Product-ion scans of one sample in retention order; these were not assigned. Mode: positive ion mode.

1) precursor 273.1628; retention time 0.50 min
84.082 (I=0.030)
154.065 (I=0.054)
183.068 (I=1.000)
184.074 (I=0.120)
198.092 (I=0.333)
199.093 (I=0.032)

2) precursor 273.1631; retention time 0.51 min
183.068 (I=1.000)
184.073 (I=0.218)
198.093 (I=0.296)
199.099 (I=0.048)

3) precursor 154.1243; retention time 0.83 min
65.040 (I=0.161)
67.055 (I=0.425)
77.040 (I=0.267)
79.055 (I=0.210)
80.051 (I=0.171)
81.071 (I=0.115)
82.066 (I=0.075)
91.055 (I=1.000)
92.058 (I=0.091)
93.071 (I=0.292)
95.086 (I=0.457)
105.046 (I=0.111)
136.114 (I=0.167)
154.125 (I=0.151)

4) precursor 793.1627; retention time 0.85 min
154.125 (I=0.133)
155.127 (I=0.021)
172.136 (I=1.000)
173.139 (I=0.102)
194.117 (I=0.024)

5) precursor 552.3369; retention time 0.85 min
154.125 (I=0.030)
172.136 (I=0.052)
210.087 (I=0.023)
228.093 (I=0.050)
246.105 (I=0.117)
363.200 (I=0.222)
364.194 (I=0.032)
381.211 (I=1.000)
382.214 (I=0.277)
383.212 (I=0.022)
399.221 (I=0.691)
400.222 (I=0.120)
401.229 (I=0.026)

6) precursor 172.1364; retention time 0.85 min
65.040 (I=0.077)
67.056 (I=0.482)
77.040 (I=0.139)
79.056 (I=0.111)
81.072 (I=0.120)
91.056 (I=0.765)
93.072 (I=0.357)
95.087 (I=1.000)
96.091 (I=0.064)
109.103 (I=0.135)
119.088 (I=0.133)
136.115 (I=0.091)
137.099 (I=0.185)
154.126 (I=0.149)

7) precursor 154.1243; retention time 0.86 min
65.040 (I=0.150)
67.056 (I=0.374)
77.040 (I=0.243)
79.056 (I=0.246)
80.051 (I=0.120)
81.072 (I=0.218)
91.056 (I=1.000)
93.072 (I=0.311)
94.068 (I=0.110)
95.051 (I=0.149)
95.087 (I=0.486)
105.047 (I=0.122)
110.098 (I=0.114)
136.114 (I=0.112)

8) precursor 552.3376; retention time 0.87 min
172.136 (I=0.039)
210.085 (I=0.044)
228.095 (I=0.117)
246.105 (I=0.135)
264.120 (I=0.021)
363.202 (I=0.250)
364.204 (I=0.063)
381.213 (I=1.000)
382.215 (I=0.218)
383.208 (I=0.024)
399.224 (I=0.686)
400.227 (I=0.167)

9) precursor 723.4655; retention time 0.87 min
172.137 (I=0.088)
194.120 (I=0.055)
216.100 (I=0.023)
363.205 (I=0.027)
381.213 (I=0.673)
382.217 (I=0.154)
399.224 (I=1.000)
400.226 (I=0.183)
401.227 (I=0.033)
403.193 (I=0.020)
534.332 (I=0.030)
552.342 (I=0.245)
553.343 (I=0.060)
590.288 (I=0.046)

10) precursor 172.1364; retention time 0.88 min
65.040 (I=0.067)
67.056 (I=0.456)
77.040 (I=0.135)
79.056 (I=0.108)
81.072 (I=0.112)
91.056 (I=0.763)
93.072 (I=0.364)
95.088 (I=1.000)
96.091 (I=0.066)
109.104 (I=0.132)
119.088 (I=0.133)
136.115 (I=0.081)
137.099 (I=0.164)
154.126 (I=0.134)

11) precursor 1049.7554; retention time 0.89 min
194.120 (I=0.104)
365.249 (I=1.000)
366.253 (I=0.204)
367.254 (I=0.021)
536.379 (I=0.043)

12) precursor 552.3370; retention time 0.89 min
172.136 (I=0.042)
210.086 (I=0.055)
216.103 (I=0.038)
228.098 (I=0.086)
246.107 (I=0.154)
363.204 (I=0.186)
364.209 (I=0.041)
381.213 (I=1.000)
382.217 (I=0.199)
383.219 (I=0.031)
399.225 (I=0.679)
400.229 (I=0.167)
401.226 (I=0.038)

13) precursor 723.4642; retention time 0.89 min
172.137 (I=0.105)
194.120 (I=0.041)
363.206 (I=0.037)
378.160 (I=0.036)
381.214 (I=0.591)
382.218 (I=0.135)
383.219 (I=0.027)
399.225 (I=1.000)
400.229 (I=0.159)
401.232 (I=0.036)
403.200 (I=0.027)
552.343 (I=0.275)
553.346 (I=0.087)
590.292 (I=0.055)

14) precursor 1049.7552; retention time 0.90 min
194.120 (I=0.120)
365.250 (I=1.000)
366.253 (I=0.192)
367.253 (I=0.022)
536.380 (I=0.032)

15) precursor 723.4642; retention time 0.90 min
172.138 (I=0.064)
194.118 (I=0.070)
216.101 (I=0.029)
378.155 (I=0.025)
381.215 (I=0.702)
382.217 (I=0.122)
383.224 (I=0.028)
399.226 (I=1.000)
400.228 (I=0.176)
401.223 (I=0.031)
534.338 (I=0.027)
552.342 (I=0.241)
553.351 (I=0.072)
590.289 (I=0.072)

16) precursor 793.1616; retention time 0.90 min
137.099 (I=0.023)
154.126 (I=0.137)
172.138 (I=1.000)
173.141 (I=0.114)
194.120 (I=0.020)

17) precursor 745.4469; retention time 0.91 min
172.139 (I=0.041)
194.119 (I=0.456)
195.124 (I=0.047)
365.252 (I=0.056)
381.213 (I=0.030)
399.233 (I=0.027)
403.197 (I=1.000)
404.200 (I=0.206)
405.203 (I=0.041)
409.219 (I=0.077)
421.210 (I=0.201)
422.217 (I=0.037)
574.324 (I=0.177)
575.319 (I=0.034)

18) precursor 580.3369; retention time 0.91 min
172.137 (I=0.041)
216.103 (I=1.000)
217.106 (I=0.124)
256.095 (I=0.126)
409.214 (I=0.576)
410.216 (I=0.169)

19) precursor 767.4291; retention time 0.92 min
172.133 (I=0.051)
194.120 (I=0.326)
195.126 (I=0.051)
216.102 (I=0.114)
365.253 (I=0.051)
596.311 (I=1.000)
597.313 (I=0.424)
602.321 (I=0.060)

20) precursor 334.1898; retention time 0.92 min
95.087 (I=0.203)
97.030 (I=0.114)
109.104 (I=0.089)
137.100 (I=0.137)
138.131 (I=0.270)
154.126 (I=0.460)
166.127 (I=1.000)
167.129 (I=0.127)
196.138 (I=0.435)
250.149 (I=0.084)
262.149 (I=0.381)
280.162 (I=0.132)
298.170 (I=0.180)
316.183 (I=0.463)

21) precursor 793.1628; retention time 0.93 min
137.100 (I=0.027)
154.126 (I=0.120)
172.137 (I=1.000)
173.140 (I=0.122)

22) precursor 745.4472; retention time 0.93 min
172.135 (I=0.057)
194.120 (I=0.434)
195.125 (I=0.036)
365.249 (I=0.033)
403.195 (I=1.000)
404.199 (I=0.251)
409.210 (I=0.097)
421.209 (I=0.205)
574.325 (I=0.172)
575.324 (I=0.068)

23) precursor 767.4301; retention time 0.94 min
172.136 (I=0.052)
194.120 (I=0.515)
195.124 (I=0.050)
216.102 (I=0.092)
365.249 (I=0.056)
409.215 (I=0.059)
596.310 (I=1.000)
597.311 (I=0.321)
598.313 (I=0.059)
602.321 (I=0.080)

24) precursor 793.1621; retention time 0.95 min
137.098 (I=0.021)
154.125 (I=0.121)
172.136 (I=1.000)
173.139 (I=0.111)

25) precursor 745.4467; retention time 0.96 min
154.125 (I=0.045)
172.136 (I=0.098)
194.118 (I=0.672)
195.123 (I=0.079)
216.100 (I=0.083)
365.245 (I=0.050)
403.194 (I=1.000)
404.198 (I=0.280)
409.209 (I=0.093)
421.207 (I=0.272)
422.211 (I=0.055)
574.320 (I=0.216)
575.322 (I=0.056)
596.306 (I=0.048)

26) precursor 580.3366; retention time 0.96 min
216.101 (I=1.000)
217.103 (I=0.088)
256.094 (I=0.112)
409.211 (I=0.552)
410.212 (I=0.115)
411.219 (I=0.031)

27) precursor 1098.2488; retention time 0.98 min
172.134 (I=0.042)
194.118 (I=0.067)
343.262 (I=0.031)
365.245 (I=1.000)
366.249 (I=0.226)
367.249 (I=0.042)
536.372 (I=0.256)
537.377 (I=0.048)
707.503 (I=0.169)
708.499 (I=0.052)
709.501 (I=0.027)
1049.746 (I=0.029)

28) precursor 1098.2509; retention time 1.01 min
194.118 (I=0.090)
343.264 (I=0.054)
365.245 (I=1.000)
366.248 (I=0.227)
536.373 (I=0.178)
537.380 (I=0.063)
707.498 (I=0.125)
708.512 (I=0.087)

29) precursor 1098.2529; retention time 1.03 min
194.116 (I=0.158)
365.244 (I=1.000)
366.247 (I=0.190)
367.245 (I=0.026)
536.370 (I=0.179)
537.373 (I=0.075)
602.320 (I=0.028)
707.499 (I=0.122)
708.503 (I=0.043)
709.508 (I=0.027)
755.852 (I=0.025)
795.416 (I=0.020)

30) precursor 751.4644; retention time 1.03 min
172.137 (I=0.148)
194.118 (I=1.000)
195.122 (I=0.158)
216.099 (I=0.082)
365.244 (I=0.454)
409.205 (I=0.603)
410.209 (I=0.100)
580.331 (I=0.132)
581.335 (I=0.053)
585.229 (I=0.053)
596.298 (I=0.055)
602.314 (I=0.058)
706.996 (I=0.050)

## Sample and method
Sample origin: Homo sapiens
MS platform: maXis
Study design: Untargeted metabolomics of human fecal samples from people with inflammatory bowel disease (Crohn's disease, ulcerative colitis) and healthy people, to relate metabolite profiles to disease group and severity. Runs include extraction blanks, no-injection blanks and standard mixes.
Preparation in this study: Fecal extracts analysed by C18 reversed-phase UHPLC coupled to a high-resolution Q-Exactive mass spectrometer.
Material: feces
Clinical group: Crohn's disease
Data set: IBD Severity Part 2 Human Samples
